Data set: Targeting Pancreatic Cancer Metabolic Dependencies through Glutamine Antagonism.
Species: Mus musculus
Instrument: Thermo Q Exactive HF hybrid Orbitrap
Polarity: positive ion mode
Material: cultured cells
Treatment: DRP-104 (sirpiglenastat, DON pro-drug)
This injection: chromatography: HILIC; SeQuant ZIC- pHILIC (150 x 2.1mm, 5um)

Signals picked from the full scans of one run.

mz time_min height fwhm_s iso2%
121.8630 13.09 6.1e4 18 -
213.0151 13.09 4.7e4 12 -
183.9836 13.09 4.3e4 34 -
554.1667 13.09 4.2e4 16 -
121.8403 13.12 6.9e4 21 -
77.9893 13.12 5.4e4 15 -
235.0920 13.14 6.7e4 39 -
152.0565 13.14 6.4e4 24 -
245.0375 13.14 6.1e4 14 -
212.1526 13.14 6.0e4 9 -
214.1795 13.14 3.2e4 158 -
212.0385 13.16 1.2e5 30 -
121.8417 13.16 7.6e4 22 -
121.8184 13.16 6.2e4 25 -
121.8636 13.16 6.0e4 13 -
212.1487 13.16 5.7e4 14 -
184.1195 13.16 5.6e4 18 -
184.1166 13.16 5.1e4 13 -
532.1848 13.16 4.7e4 18 -
77.9667 13.16 4.6e4 18 -
121.8201 13.18 6.7e4 8 -
241.0304 13.18 5.1e4 16 -
217.0816 13.18 4.2e4 15 -
319.1600 13.20 7.6e4 14 -
77.9665 13.20 5.7e4 10 -
338.0748 13.20 4.5e4 14 -
379.0362 13.23 2.1e5 15 -
373.0284 13.23 1.4e5 12 -
691.1195 13.23 9.5e4 12 -
568.1408 13.23 8.0e4 13 -
713.1013 13.23 4.7e4 12 -
519.1766 13.23 4.5e4 16 -
435.0315 13.23 4.5e4 9 -
115.1231 13.23 3.2e4 55 -
168.0687 13.25 1.1e5 6 -
244.0922 13.25 5.1e4 13 -
413.0497 13.25 4.1e4 10 -
248.0870 13.25 3.4e4 22 -
617.0828 13.25 3.2e4 12 -
221.0766 13.27 1.0e5 13 -
